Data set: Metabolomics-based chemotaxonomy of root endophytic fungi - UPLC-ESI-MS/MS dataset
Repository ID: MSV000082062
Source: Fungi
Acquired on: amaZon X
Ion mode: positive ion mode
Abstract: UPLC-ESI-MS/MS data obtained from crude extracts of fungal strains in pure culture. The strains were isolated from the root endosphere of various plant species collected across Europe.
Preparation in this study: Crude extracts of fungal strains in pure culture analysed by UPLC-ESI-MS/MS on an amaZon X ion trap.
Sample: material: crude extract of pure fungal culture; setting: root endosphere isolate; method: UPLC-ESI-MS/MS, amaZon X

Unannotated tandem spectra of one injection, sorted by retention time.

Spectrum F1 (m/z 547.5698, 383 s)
Peak m/z	232.9805	234.9582	292.9479	294.9836	300.0311	360.0145	362.0233	420.0297	421.0233	422.0071	460.0061	462.0777	529.1580	530.2529
Abundance	6	3	8	3	2	20	7	100	21	51	6	5	4	3

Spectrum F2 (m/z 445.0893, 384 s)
Peak m/z	205.0857	223.0365	310.1054	361.1849	383.1085	399.0292	401.1451	403.1832	407.2237	409.1412	425.2090	426.1563	427.1895	428.0690
Abundance	15	22	17	13	28	14	15	33	15	18	100	28	46	34

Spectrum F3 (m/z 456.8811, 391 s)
Peak m/z	225.1299	265.1917	281.1544	283.1212	291.1694	401.2368	403.2540	419.1955	420.2141	421.2051	437.2246	438.2151	439.2236	440.2087
Abundance	11	9	12	10	11	11	28	32	13	53	71	42	100	22

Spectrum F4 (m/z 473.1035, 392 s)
Peak m/z	279.1345	281.1238	305.1393	417.2621	419.2129	423.1648	435.2236	436.2458	437.1809	438.2444	453.1986	454.2493	455.2200	456.2449
Abundance	14	13	10	21	14	13	41	13	27	14	74	41	100	24

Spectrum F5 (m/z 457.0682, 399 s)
Peak m/z	279.1431	281.1654	283.2020	299.1018	349.1599	379.1545	403.2028	419.2327	421.2946	422.2248	437.2038	438.2552	439.2294	440.2146
Abundance	15	21	8	10	11	8	11	37	37	9	100	28	95	27

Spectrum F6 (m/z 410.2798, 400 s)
Peak m/z	162.0471	190.0357	191.0662	267.1108	277.1108	279.1331	283.1373	341.1530	363.1626	364.0617	391.2070	391.9291	392.1335	393.2097
Abundance	49	50	20	20	18	17	54	21	26	21	100	16	46	87

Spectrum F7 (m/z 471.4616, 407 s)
Peak m/z	225.0769	313.0928	411.2015	417.2105	419.1783	425.1980	434.2816	435.2500	436.1629	437.2593	452.1842	453.1988	454.1791	455.2218
Abundance	24	11	10	27	9	9	10	40	14	25	36	100	29	62

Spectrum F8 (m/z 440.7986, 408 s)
Peak m/z	263.1245	265.1919	279.1336	283.1649	303.2088	351.1633	385.2342	403.2230	404.2610	405.2272	421.2122	422.2151	423.2383	424.2473
Abundance	16	7	8	7	8	7	12	25	8	14	100	35	40	7

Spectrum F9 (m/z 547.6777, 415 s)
Peak m/z	292.9669	299.9894	342.0174	359.9876	361.0463	361.9831	420.0147	421.0549	422.0291	423.0251	487.0035	528.1541	529.2162	530.2592
Abundance	3	6	5	33	5	13	100	18	46	4	4	5	4	5

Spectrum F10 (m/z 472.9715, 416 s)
Peak m/z	225.1286	281.1823	313.1760	315.1788	417.1996	419.2509	435.2126	436.2104	437.2600	438.2840	453.2141	454.2100	455.2127	456.2320
Abundance	47	9	9	11	13	15	25	9	47	12	88	51	100	49

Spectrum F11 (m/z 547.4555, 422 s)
Peak m/z	299.9875	341.9557	344.0047	360.0198	360.9927	362.0169	420.0329	421.0189	422.0042	487.0340	489.0509	528.1500	529.2711	530.2112
Abundance	5	4	3	32	4	8	100	20	34	5	5	5	7	4

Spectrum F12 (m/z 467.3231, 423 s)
Peak m/z	245.0288	245.9778	279.1379	365.1892	397.1221	406.2969	423.1758	431.0986	433.2276	448.0676	448.2818	449.2005	450.1764	451.1759
Abundance	100	10	5	6	5	7	9	5	7	7	6	13	9	17

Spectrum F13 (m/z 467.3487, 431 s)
Peak m/z	245.1263	367.1100	403.1136	404.2455	407.1302	409.1415	431.1446	432.1855	433.1327	448.2854	449.1990	450.2223	450.9848	451.2060
Abundance	15	13	14	13	21	18	32	18	20	33	100	54	12	40

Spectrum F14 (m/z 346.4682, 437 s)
Peak m/z	264.2970	282.2634	310.2823	311.2790	328.2668	328.7978	329.2717	330.2037
Abundance	1	4	14	3	100	1	21	1

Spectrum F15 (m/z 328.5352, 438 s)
Peak m/z	109.1293	173.1155	231.2633	247.2180	264.2596	265.2410	266.2477	282.2602	284.3152	292.1584	296.2163	310.2838	311.2654	312.2427
Abundance	1	1	1	5	47	12	5	60	6	2	2	100	15	2

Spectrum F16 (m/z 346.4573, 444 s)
Peak m/z	245.9633	264.2075	282.2505	283.2442	299.3486	310.2852	311.2596	327.2149	327.3745	328.2538	329.2278
Abundance	1	1	9	2	2	15	3	4	1	100	17

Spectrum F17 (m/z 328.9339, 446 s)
Peak m/z	171.1651	231.2224	241.1676	264.2676	266.2126	281.2238	282.2878	283.2299	284.2443	294.2649	309.3125	310.2567	311.2309	312.2293
Abundance	3	3	6	7	48	5	14	3	100	4	4	16	6	32

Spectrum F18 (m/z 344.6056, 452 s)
Peak m/z	241.2010	273.2639	280.2695	281.2794	282.2585	291.2226	298.2691	299.1929	308.2307	309.2234	310.2937	326.2502	327.2475	328.2493
Abundance	13	2	37	13	8	6	48	8	4	6	2	100	17	5

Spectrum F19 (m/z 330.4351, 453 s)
Peak m/z	172.1162	231.2404	234.1479	239.1048	239.8814	241.2144	266.2220	284.2596	285.2354	294.1635	301.1997	311.1343	312.2809	313.1829
Abundance	6	5	5	5	5	9	35	100	13	5	10	11	50	18

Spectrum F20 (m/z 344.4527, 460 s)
Peak m/z	195.1946	240.2506	241.2279	244.8958	245.2121	280.2406	281.2348	282.2583	283.1472	291.1942	298.2663	299.2277	326.2353	327.2014
Abundance	3	100	25	5	3	30	8	5	3	5	44	7	79	20

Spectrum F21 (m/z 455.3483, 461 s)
Peak m/z	281.1158	297.0795	391.2112	401.1810	407.2621	417.2035	418.2316	419.2469	420.2602	435.2533	436.2060	437.2069	438.2906	439.2658
Abundance	11	10	10	10	11	13	13	23	16	28	53	100	74	29

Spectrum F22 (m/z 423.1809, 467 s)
Peak m/z	175.1247	243.1036	283.0952	291.1862	353.1431	355.1293	356.1306	367.1022	387.2378	395.2031	403.2337	404.2262	405.2572	406.1761
Abundance	5	10	4	5	7	100	22	5	7	7	17	10	31	12

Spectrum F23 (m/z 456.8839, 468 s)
Peak m/z	235.0962	236.1308	315.1124	327.1537	359.1627	403.2496	409.2086	419.2131	420.2075	421.2495	437.2388	438.2589	439.2233	440.3121
Abundance	73	15	8	8	8	9	10	27	9	37	87	42	100	47

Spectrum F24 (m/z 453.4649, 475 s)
Peak m/z	193.1034	225.1099	227.1000	263.1375	389.2421	399.2306	408.2234	417.1804	418.2715	419.2295	434.3176	435.1961	436.1812	437.2068
Abundance	5	9	3	4	5	3	4	11	3	4	10	100	27	7

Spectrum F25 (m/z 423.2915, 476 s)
Peak m/z	263.0855	265.1254	267.1084	281.1108	297.1803	335.1204	352.1244	355.1439	386.1911	387.2368	393.2666	404.2405	405.2386	406.2322
Abundance	10	12	8	10	8	8	9	23	8	20	8	22	100	23

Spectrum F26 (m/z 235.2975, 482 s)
Peak m/z	131.1691	147.1719	157.1452	159.1200	175.1360	176.1527	185.1023	189.1416	190.1635	191.1175	192.0926	203.0546	207.1160	217.1029
Abundance	12	20	12	94	32	34	15	62	12	100	13	62	25	24

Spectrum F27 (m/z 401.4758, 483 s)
Peak m/z	129.0566	183.0893	201.0981	202.0823	255.0703	256.1429	293.1152	311.1286	328.3254	329.0721	330.0915	373.0487	383.0972	384.2179
Abundance	10	11	100	14	7	2	3	18	4	44	6	3	9	3

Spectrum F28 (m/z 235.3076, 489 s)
Peak m/z	119.1212	135.0749	147.1314	157.1184	159.1390	175.0949	176.0862	185.1037	189.1168	190.1791	191.1526	203.0596	207.0799	217.0377
Abundance	7	7	20	13	70	26	31	8	51	7	100	62	36	18

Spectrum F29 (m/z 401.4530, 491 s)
Peak m/z	201.0444	255.0533	311.1708	329.0746	341.1913	359.2253	364.1055	365.0550	373.2122	382.2776	383.2351	384.1648	391.1461	392.2103
Abundance	100	11	12	39	14	12	14	12	12	98	57	17	12	11

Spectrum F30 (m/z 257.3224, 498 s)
Peak m/z	143.9484	174.8030	197.2403	198.9906	211.9621	229.0841	230.1562	233.9589	247.1782
Abundance	9	75	58	90	40	33	4	31	100

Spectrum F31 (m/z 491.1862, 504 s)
Peak m/z	150.1483	257.0717	258.0789	347.1649	437.1938	444.1166	454.2090	455.2279	456.2866	457.1878	471.3304	472.2519	473.2298	474.2300
Abundance	3	100	11	3	3	4	4	8	3	4	9	15	14	6

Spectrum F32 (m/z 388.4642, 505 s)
Peak m/z	264.2738	282.2815	310.3118	311.2802	328.2868	329.2383	342.2863	370.2423	371.2596
Abundance	2	5	15	4	100	23	2	6	2

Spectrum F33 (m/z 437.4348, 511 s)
Peak m/z	215.1339	267.1587	281.1094	283.1948	293.1214	303.0847	304.0486	377.2219	393.3009	403.1224	418.2126	419.1956	421.0616	421.2840
Abundance	13	15	19	17	18	100	35	11	19	10	30	30	12	22

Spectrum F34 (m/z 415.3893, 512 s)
Peak m/z	117.1137	119.1194	120.1209	127.1110	133.1214	145.0901	247.0300	259.0685	277.0556	279.1366	295.0486	373.0647	397.1104	398.1845
Abundance	3	100	8	9	10	4	10	4	20	7	41	4	17	8

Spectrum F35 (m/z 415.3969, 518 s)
Peak m/z	117.1075	119.1182	127.0544	133.0876	247.0090	277.1494	279.0483	295.0790	312.1560	370.1366	373.1410	396.2701	397.2078	398.2310
Abundance	7	100	12	17	8	13	10	36	8	11	9	20	13	9

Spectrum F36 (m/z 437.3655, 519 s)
Peak m/z	281.1483	283.0891	284.1418	285.1941	295.1442	303.0744	311.1604	375.1967	393.2061	403.2018	418.1865	419.1646	420.1440	421.1992
Abundance	19	50	15	21	22	18	17	15	45	36	37	56	26	100

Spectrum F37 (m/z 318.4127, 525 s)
Peak m/z	211.2293	252.2635	254.2637	264.2628	265.2971	270.2576	282.2808	283.3066	300.2665	301.2769
Abundance	1	3	1	4	7	4	62	10	100	14

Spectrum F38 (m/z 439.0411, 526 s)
Peak m/z	229.1275	231.1484	279.1028	285.1771	303.0915	391.1881	392.0878	393.2347	403.2571	409.2316	419.2329	420.2298	421.2274	422.2369
Abundance	13	13	6	14	13	13	13	12	21	6	22	11	100	24

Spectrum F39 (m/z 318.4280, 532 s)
Peak m/z	121.1421	210.9799	239.1121	265.2756	270.2661	271.0856	274.0513	277.0362	282.2608	283.2818	295.7720	299.1956	300.2669	301.2495
Abundance	1	1	2	8	4	1	2	2	53	7	2	2	100	14

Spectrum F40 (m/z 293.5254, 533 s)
Peak m/z	109.0668	137.0863	155.0310	159.0681	163.1059	165.1405	169.1526	173.0513	215.2136	229.2226	239.2079	257.1616	275.1759	276.1519
Abundance	17	93	9	8	9	46	8	10	8	10	13	16	100	14

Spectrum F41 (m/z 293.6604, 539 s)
Peak m/z	109.1314	119.0671	137.0895	159.1213	161.1053	165.1243	176.1601	218.2107	239.1960	257.2130	260.1894	275.1773	276.1887	277.2715
Abundance	17	8	53	9	12	52	9	10	12	23	34	100	29	8

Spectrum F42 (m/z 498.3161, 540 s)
Peak m/z	198.1512	241.2252	244.1321	280.2929	281.2177	298.2627	326.2572	327.2428	421.2719	452.3483	478.3535	479.2811	480.2912	481.3051
Abundance	17	14	39	75	16	17	100	24	13	17	70	28	47	24

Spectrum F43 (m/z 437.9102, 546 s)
Peak m/z	225.1408	227.1196	229.1312	265.1852	267.1360	313.1408	363.1578	375.2502	393.2332	401.2368	403.2345	419.2262	420.3158	421.2267
Abundance	7	8	22	11	7	11	8	11	31	10	30	25	23	100

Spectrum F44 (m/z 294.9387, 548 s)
Peak m/z	137.0899	149.1134	157.1538	159.1709	161.1006	165.1246	167.1471	177.1126	217.2254	231.1990	241.1974	259.1992	277.1888	278.1904
Abundance	14	4	3	3	4	6	16	4	3	3	13	13	100	16

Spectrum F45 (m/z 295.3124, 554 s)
Peak m/z	109.1109	121.1340	137.1057	159.1119	165.1035	167.1305	168.1962	175.1841	207.0856	217.1705	241.1332	259.2484	277.1776	278.1829
Abundance	3	2	11	3	5	20	3	4	4	3	10	13	100	12

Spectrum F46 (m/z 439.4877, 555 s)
Peak m/z	193.1722	229.1327	281.1700	297.2036	302.2368	393.2552	402.2820	403.2334	404.2556	405.1801	420.2939	421.2178	422.1942	423.2423
Abundance	7	32	10	6	11	7	13	21	9	6	68	100	28	16

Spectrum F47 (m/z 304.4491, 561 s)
Peak m/z	137.0612	163.0438	189.1646	211.1287	212.2456	213.1854	244.9980	256.8507	276.2592	280.8265	281.2148	284.9897	285.3022	287.1595
Abundance	8	7	6	8	100	26	6	12	10	14	7	10	15	15

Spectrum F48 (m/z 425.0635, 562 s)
Peak m/z	124.0891	229.1200	263.0652	265.2081	267.1871	283.1476	307.1971	389.2575	395.2386	396.2635	405.2473	406.2480	407.2407	408.2699
Abundance	23	20	11	15	16	12	15	61	20	12	44	28	100	39

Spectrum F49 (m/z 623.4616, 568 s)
Peak m/z	369.1650	370.0863	423.1515	424.1705	441.0764	477.2151	478.1761	495.1923	496.2579	551.2117	552.1672	569.1526	570.2057	612.2426
Abundance	43	14	100	25	12	51	12	63	25	82	26	73	20	10

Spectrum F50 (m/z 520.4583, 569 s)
Peak m/z	184.0843	185.0784	264.1831	385.1872	490.1457	500.3660	501.2966	501.9085	502.2892	503.2657	504.1812	504.3736	505.4282	513.7094
Abundance	100	6	3	3	2	2	3	2	96	35	5	2	2	3

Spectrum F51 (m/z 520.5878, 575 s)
Peak m/z	184.0677	185.0375	502.3086	503.2759	504.2672
Abundance	24	1	100	28	4

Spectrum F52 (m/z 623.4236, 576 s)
Peak m/z	252.0380	423.1597	495.2758	551.1576	569.0894	576.1470	577.2559	578.1903	586.2667	593.1062	604.2323	605.2932	606.3293	612.4811
Abundance	22	45	20	41	24	56	22	33	21	23	100	58	91	23

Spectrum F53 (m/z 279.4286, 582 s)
Peak m/z	135.1685	149.1060	153.0750	159.1683	161.1411	163.0898	167.1138	173.1114	177.1373	219.1699	243.1985	244.1818	261.2035	262.2204
Abundance	14	19	12	12	14	12	25	14	11	28	100	20	93	13

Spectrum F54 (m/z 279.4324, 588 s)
Peak m/z	121.1346	131.1633	135.1314	137.1140	149.0963	161.1732	167.0876	173.1547	187.1566	209.1383	219.1826	223.1372	243.1752	261.2141
Abundance	12	12	11	12	17	13	12	14	12	16	19	11	100	62

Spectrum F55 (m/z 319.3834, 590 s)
Peak m/z	143.0845	149.1485	203.2097	207.9279	225.0219	256.1156	265.2703	273.8967	274.2745	282.3197	294.7784	300.0085	300.2502	301.2294
Abundance	16	14	14	13	12	16	27	12	11	23	12	28	32	100

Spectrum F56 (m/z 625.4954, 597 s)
Peak m/z	243.0695	271.1495	273.0514	287.0873	331.2148	375.1792	376.1285	391.2077	419.2176	513.1910	514.1848	553.2236	554.1880	606.3724
Abundance	28	36	20	45	19	100	28	46	32	81	28	41	28	21

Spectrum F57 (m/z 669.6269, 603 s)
Peak m/z	243.1414	271.0693	315.2039	331.1918	419.2465	557.1730	558.1957	597.3125	623.0447	649.1854	650.2568	651.3383	652.3772	653.3352
Abundance	15	17	17	15	41	32	21	27	19	14	60	67	100	23

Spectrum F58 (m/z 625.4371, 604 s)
Peak m/z	271.0972	375.2141	513.2344	553.2412	565.4408	578.1203	579.1240	580.1625	605.3813	606.2428	606.5192	607.1976	608.0515	608.3035
Abundance	41	73	92	40	36	100	45	65	34	56	59	86	52	96

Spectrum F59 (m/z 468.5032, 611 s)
Peak m/z	176.1457	194.0906	212.1612	235.0954	282.2311	300.2493	326.2776	344.2977	345.3182	407.2240	410.9518	433.1891	450.2892	451.3403
Abundance	24	57	98	44	31	45	39	100	19	21	14	14	46	28

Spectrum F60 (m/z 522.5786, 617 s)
Peak m/z	184.0429	184.9926	504.3109	505.3120	506.2888	513.6158
Abundance	23	1	100	30	3	1

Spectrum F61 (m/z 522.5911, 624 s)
Peak m/z	184.0877	347.0441	367.1726	368.2668	398.2786	409.1885	448.2024	460.1904	479.2005	503.3467	504.3059	505.3235	506.3244	520.7737
Abundance	23	2	2	2	6	2	3	2	2	5	100	39	8	2

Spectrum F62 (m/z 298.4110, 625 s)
Peak m/z	198.9298	210.9593	213.2717	216.2406	253.0704	256.2513	262.1785	275.2436	278.2574	279.1425	280.2583	281.0676	283.3032	296.1784
Abundance	22	20	14	16	14	36	16	24	19	100	57	35	13	14

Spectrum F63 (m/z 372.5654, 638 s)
Peak m/z	120.1145	169.1469	227.0232	298.2405	311.2719	327.2452	328.3829	329.3148	339.3659	347.6784	353.2903	354.4058	356.1909	357.9572
Abundance	98	12	10	14	15	12	100	25	16	16	64	47	37	14

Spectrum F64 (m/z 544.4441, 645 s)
Peak m/z	173.0693	175.1541	187.1411	195.1936	199.1459	251.1025	377.2909	378.2902	379.2272	393.2871	411.3049	526.2683	527.3686	529.3180
Abundance	6	10	5	4	8	7	100	23	5	21	9	8	5	16

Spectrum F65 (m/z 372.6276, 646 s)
Peak m/z	120.0751	209.1465	249.1156	274.0241	283.2021	327.0829	328.3127	337.2542	347.7660	353.2248	354.2444	355.0214	355.3053	356.2211
Abundance	45	29	27	26	34	52	80	38	31	100	81	57	28	71

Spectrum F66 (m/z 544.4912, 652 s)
Peak m/z	240.1439	377.2588	378.2508	393.2875	411.2698	481.1336	482.0213	499.1451	507.2614	525.3108	526.3229	527.3958	528.2783	529.2602
Abundance	7	31	22	8	8	25	11	8	8	47	100	39	28	14

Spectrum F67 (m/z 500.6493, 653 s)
Peak m/z	144.0783	228.9657	236.1311	237.1524	393.2265	419.1438	443.0887	478.7447	481.3573	482.3757	483.3505	484.3486	485.2849	491.2405
Abundance	2	3	12	3	2	1	1	2	4	100	37	10	3	2

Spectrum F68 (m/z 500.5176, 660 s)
Peak m/z	244.2112	245.1690	372.1469	419.2065	420.2124	421.2263	422.1920	441.1806	469.2797	481.2855	482.3559	483.3461	484.0812	484.3845
Abundance	9	6	4	58	11	22	5	6	5	12	100	44	5	15

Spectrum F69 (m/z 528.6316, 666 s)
Peak m/z	154.1084	172.0871	232.8458	255.1224	272.1068	273.1282	291.1344	411.2726	451.2681	509.3127	510.3762	511.3451	512.2801	513.2048
Abundance	3	3	2	4	2	8	2	5	3	2	100	64	13	4

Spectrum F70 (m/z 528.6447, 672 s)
Peak m/z	233.1164	255.1414	272.1567	273.1398	349.1110	387.2939	420.1933	467.2711	483.3040	491.3211	509.2591	510.3399	511.3169	512.2827
Abundance	32	7	6	14	6	6	6	6	10	6	16	100	68	25

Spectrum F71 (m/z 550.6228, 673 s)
Peak m/z	236.0931	391.2479	438.2143	451.1850	486.2308	491.3460	492.2535	513.2506	514.1866	531.2746	532.2408	532.4300	533.3085	534.2820
Abundance	47	19	20	37	25	100	46	25	23	69	66	20	47	54

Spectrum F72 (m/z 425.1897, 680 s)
Peak m/z	225.1337	263.1977	265.1024	281.1758	283.1089	299.1134	301.1636	379.2321	387.2245	389.3003	405.2558	406.2651	407.2340	408.2589
Abundance	6	14	10	15	12	11	8	10	9	13	100	39	63	19

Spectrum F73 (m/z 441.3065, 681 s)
Peak m/z	249.1873	299.1248	315.1850	317.2253	335.1875	349.2551	379.2369	393.2926	405.2750	406.2178	421.2252	422.2650	423.2425	424.2218
Abundance	16	11	10	9	13	15	11	22	14	13	79	72	100	36

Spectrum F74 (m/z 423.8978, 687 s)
Peak m/z	255.1587	281.1337	283.1427	297.0884	299.1105	301.1462	337.1366	379.2932	389.2762	397.2806	404.2899	405.2412	406.2254	407.2582
Abundance	19	15	22	21	16	21	22	35	29	17	12	94	26	100

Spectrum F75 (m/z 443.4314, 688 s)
Peak m/z	283.1639	299.2030	301.1386	302.1255	355.2277	395.2656	397.2853	398.2945	407.3175	408.2540	423.2903	424.3155	425.2467	426.2868
Abundance	12	7	48	6	9	9	20	8	22	7	19	10	100	32

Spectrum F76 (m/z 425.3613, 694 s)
Peak m/z	215.1913	245.1364	246.1044	277.2033	301.1495	305.1816	319.1959	320.1897	347.2294	371.2687	389.2497	390.2371	407.2678	408.2704
Abundance	13	25	8	10	11	8	44	11	9	33	100	32	58	14

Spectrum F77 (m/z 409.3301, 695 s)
Peak m/z	197.1216	211.1410	251.0849	267.1428	268.1442	269.1559	295.1340	321.1450	334.1137	335.1404	351.2076	373.2604	391.2480	392.2700
Abundance	26	47	17	80	70	67	19	20	27	37	18	31	100	38

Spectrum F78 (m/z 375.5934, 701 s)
Peak m/z	157.1208	209.1082	211.1148	221.1385	223.1404	235.1360	249.1520	250.1486	251.1517	252.1316	263.1984	277.1769	291.1522	305.1523
Abundance	11	15	7	9	23	14	100	39	69	15	11	24	12	11

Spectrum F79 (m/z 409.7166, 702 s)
Peak m/z	171.1136	193.1018	211.1269	227.1257	249.1380	251.1398	267.1520	268.1672	269.1399	307.2063	335.1372	391.2515	392.2691	393.2638
Abundance	5	5	7	7	9	5	100	42	13	5	6	20	8	13

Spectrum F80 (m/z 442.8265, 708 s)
Peak m/z	186.0935	219.0713	277.1361	299.1672	395.2858	397.2119	405.2441	406.2300	407.2711	422.9668	423.2659	424.2535	425.2489	426.2483
Abundance	7	14	6	10	12	7	19	7	7	9	100	34	31	16

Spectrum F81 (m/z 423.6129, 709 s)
Peak m/z	229.1348	253.1173	257.0719	281.1555	297.1167	299.1246	321.1409	323.1713	377.2690	389.2534	404.1090	405.2199	406.2077	407.2616
Abundance	13	12	14	10	18	18	13	9	10	12	13	100	26	28

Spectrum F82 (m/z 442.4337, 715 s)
Peak m/z	186.2008	187.2123	189.1095	271.1379	282.2753	300.2932	301.2030	315.2021	377.2655	405.2427	407.2617	423.2251	424.3943	425.2913
Abundance	100	13	4	3	12	29	8	3	3	3	4	14	19	8

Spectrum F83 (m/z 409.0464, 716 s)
Peak m/z	171.1067	227.1580	237.0783	265.0995	267.1168	283.1513	305.1465	321.1918	337.1357	339.1775	373.2605	389.2109	391.2640	392.2371
Abundance	19	13	13	23	42	18	15	21	15	12	17	29	100	18

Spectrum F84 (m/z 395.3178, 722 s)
Peak m/z	227.1388	251.1650	253.1453	269.1764	271.2178	293.1919	307.2476	311.1922	312.1555	325.2352	335.2534	337.2716	377.2806	378.2895
Abundance	8	27	8	32	10	33	19	100	22	19	10	9	75	20

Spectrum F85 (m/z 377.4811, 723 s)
Peak m/z	157.1226	159.1260	160.1516	171.1133	172.0478	183.0678	185.1538	197.1244	199.1491	209.1281	251.1565	252.0531	253.1224	293.1637
Abundance	58	100	12	88	11	16	17	38	10	13	17	9	31	32

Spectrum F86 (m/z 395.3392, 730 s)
Peak m/z	209.0345	210.0219	251.1258	253.1266	265.1308	269.2094	293.2015	307.1960	311.1871	325.1845	335.2723	350.2901	376.2913	377.3208
Abundance	11	8	15	11	9	12	35	19	57	19	8	11	40	100

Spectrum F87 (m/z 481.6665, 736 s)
Peak m/z	310.1301	355.1819	356.1843	388.8694	407.1950	408.7131	409.1320	422.3031	453.3398	462.1920	463.1552	463.3156	464.3339	465.2327
Abundance	3	92	16	2	2	1	4	2	100	1	3	2	3	4

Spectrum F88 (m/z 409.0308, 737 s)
Peak m/z	211.0979	237.1425	263.1326	265.1324	267.1262	269.1426	281.1380	282.1607	283.1616	285.1676	319.1243	321.1634	389.2283	391.2665
Abundance	18	18	25	24	21	25	26	18	39	26	17	18	54	100

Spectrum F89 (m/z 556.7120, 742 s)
Peak m/z	240.2630	270.2229	282.2588	283.3049	300.2826	301.2732	415.2021	465.3767	520.4841	521.5573	538.5001	539.4500	539.6278	540.3535
Abundance	3	3	100	19	61	11	4	3	26	14	62	25	4	6

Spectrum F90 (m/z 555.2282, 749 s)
Peak m/z	264.2104	280.2880	282.2432	298.2700	299.2496	300.3300	518.4480	519.3357	536.4783	537.5369	538.3911	539.3937
Abundance	1	2	5	100	18	6	2	1	21	5	2	1

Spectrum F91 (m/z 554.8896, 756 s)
Peak m/z	282.2935	283.2529	298.2708	299.2430	300.2719	393.2594	394.2959	518.5228	520.4865	535.3544	536.4420	537.4021	538.3749	539.3784
Abundance	11	3	100	24	7	4	2	5	4	3	22	13	7	2
